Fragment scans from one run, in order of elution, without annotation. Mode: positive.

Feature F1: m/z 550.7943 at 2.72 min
Major (>25%): 230.1113
Minor (<25%): 136.0700, 155.0768, 365.2188, 235.1418, 217.1308, 231.1149, 337.2234, 263.1378, 213.0848

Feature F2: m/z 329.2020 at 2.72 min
Major (>25%): 171.1449, 199.1408, 120.0749, 166.0808, 298.2109, 184.1347, 263.1360
Minor (<25%): 169.1302, 198.1339, 296.1925

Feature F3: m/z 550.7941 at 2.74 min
Major (>25%): 230.1114, 136.0701
Minor (<25%): 365.2171, 155.0766, 235.1434, 217.1312, 337.2240, 245.1256, 183.1448, 231.1147

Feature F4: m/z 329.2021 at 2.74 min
Major (>25%): 199.1421, 171.1421, 298.2119, 120.0749, 184.1361, 263.1381, 166.0813, 296.1955, 197.1252, 169.1288

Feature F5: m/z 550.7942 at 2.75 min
Major (>25%): 230.1107
Minor (<25%): 136.0691, 365.2175, 155.0768, 235.1439, 337.2226, 217.1299, 183.1453, 231.0940, 245.1262

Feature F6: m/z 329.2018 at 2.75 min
Major (>25%): 171.1452, 184.1366, 199.1423, 298.2087, 120.0733, 166.0824, 197.1248
Minor (<25%): 327.1558, 296.1964, 263.1355

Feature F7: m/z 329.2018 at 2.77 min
Major (>25%): 171.1445, 199.1381, 197.1254, 120.0751, 298.2096, 169.1283, 184.1361, 280.1996
Minor (<25%): 286.1291, 263.1276

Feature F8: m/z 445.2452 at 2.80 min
Major (>25%): 136.0702, 235.1427, 229.1524, 383.2296
Minor (<25%): 399.2035, 217.1311, 263.1390, 155.0780, 245.1245, 286.1754

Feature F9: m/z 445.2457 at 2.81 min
Major (>25%): 136.0706, 229.1530, 383.2299, 235.1429, 399.2034, 217.1299
Minor (<25%): 245.1275, 263.1363, 127.0823, 120.0746

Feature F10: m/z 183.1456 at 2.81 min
Major (>25%): 156.1334, 183.1447, 159.9659, 161.0933
Minor (<25%): 141.9533, 143.0800, 81.0612, 117.9529, 148.9713, 157.1392

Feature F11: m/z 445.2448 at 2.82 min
Major (>25%): 136.0701, 235.1426, 229.1525, 383.2314, 217.1310
Minor (<25%): 245.1273, 399.2031, 230.1583, 120.0754, 155.0735

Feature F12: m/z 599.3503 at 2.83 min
Major (>25%): 360.1931, 340.1313, 217.1306, 263.1388
Minor (<25%): 229.1469, 116.0650, 245.1291, 197.1303, 183.1442, 362.1973

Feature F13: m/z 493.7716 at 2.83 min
Major (>25%): 116.0659, 136.0693, 120.0728, 171.1441, 365.2303, 165.0526, 229.1584, 480.2831
Minor (<25%): 263.1413, 155.0759

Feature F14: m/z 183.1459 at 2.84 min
Major (>25%): 156.1334, 161.0920
Minor (<25%): 159.9611, 183.1454, 107.9401, 95.0088, 155.1154, 169.0486, 138.0779, 159.0336

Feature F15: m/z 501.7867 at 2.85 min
Major (>25%): 229.1521, 185.1601, 383.2257, 213.1584
Minor (<25%): 217.1324, 399.2040, 86.0903, 360.1874, 116.0626, 473.2759

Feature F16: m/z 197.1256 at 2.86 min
Major (>25%): 197.1254
Minor (<25%): 154.0710, 169.1279, 141.1377, 100.0678, 174.0400, 82.0562, 84.9506, 170.9586, 174.0646

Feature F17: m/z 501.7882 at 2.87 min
Major (>25%): 229.1530, 185.1618, 383.2299, 86.0887, 213.1589, 245.1288, 155.0792, 116.0612, 136.0716
Minor (<25%): 214.1560

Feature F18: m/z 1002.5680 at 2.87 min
Major (>25%): 1002.5677, 229.1543, 383.2304, 155.0776, 286.1734, 136.0686
Minor (<25%): 213.1563, 217.1288, 627.3515, 120.0744

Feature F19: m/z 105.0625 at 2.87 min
Major (>25%): 105.0621
Minor (<25%): 103.0481, 79.0493, 103.0005

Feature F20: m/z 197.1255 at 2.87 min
Major (>25%): 197.1251
Minor (<25%): 154.0637, 161.0466, 124.1053, 156.9602, 98.0532, 178.1344, 95.0412, 132.9553, 169.1259

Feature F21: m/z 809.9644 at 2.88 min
Major (>25%): 360.1919
Minor (<25%): 361.1955, 263.1374, 409.2431, 200.1345, 362.2033, 638.3547, 228.1310, 459.2578, 308.1982

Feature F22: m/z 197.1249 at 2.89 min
Major (>25%): 197.1243
Minor (<25%): 169.1296, 181.1195, 95.0761, 177.0090, 135.0694, 150.9969, 157.0091, 180.1070, 100.0722

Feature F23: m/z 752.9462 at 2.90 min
Major (>25%): 360.1921, 263.1389
Minor (<25%): 230.1107, 227.0995, 98.0500, 183.1369, 169.1314, 573.3557, 361.1972, 320.1515

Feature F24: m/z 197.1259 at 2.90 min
Major (>25%): 197.1258
Minor (<25%): 98.0548, 145.0109, 154.0657, 122.0916, 127.0788, 167.1113, 98.9771, 151.9773, 111.0881

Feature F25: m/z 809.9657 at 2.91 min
Major (>25%): 360.1928
Minor (<25%): 263.1388, 361.1957, 200.1356, 264.1383, 630.8694, 169.1261, 155.1116, 294.1781, 459.2621

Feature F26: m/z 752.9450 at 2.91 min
Major (>25%): 360.1908, 361.1954
Minor (<25%): 263.1390, 211.1405, 308.1909, 378.1883, 376.1823, 654.3583, 264.1458, 663.2306

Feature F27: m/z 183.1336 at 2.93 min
Major (>25%): 183.1318, 156.1324
Minor (<25%): 159.9673, 141.9529, 85.0569, 160.0701, 171.0628, 163.1118, 132.9697, 84.0360

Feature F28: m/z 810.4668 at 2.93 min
Major (>25%): 360.1923, 361.1974, 263.1342
Minor (<25%): 459.2676, 264.1431, 195.1088, 360.2310, 251.0865, 409.2224, 630.8439

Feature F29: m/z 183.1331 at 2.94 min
Major (>25%): 183.1310
Minor (<25%): 156.1343, 159.9632, 141.9537, 90.9374, 113.9589, 155.1160, 140.1014, 135.0847, 177.9694

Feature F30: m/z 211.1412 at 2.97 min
Major (>25%): 211.1423
Minor (<25%): 86.0872, 98.0532, 138.1221, 155.1492, 125.9811, 183.1452, 141.9972, 156.1288, 97.9882

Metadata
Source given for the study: Homo sapiens
MS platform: maXis
Preparation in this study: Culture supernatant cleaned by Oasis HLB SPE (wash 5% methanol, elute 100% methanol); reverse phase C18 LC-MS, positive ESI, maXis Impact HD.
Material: culture supernatant
Method: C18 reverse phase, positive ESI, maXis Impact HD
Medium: tryptic soy broth
Strain: Enterococcus faecalis TX2137
Extract: SPE, 100% methanol elution
Setting: aerobic
Dataset: HMP cultures full set
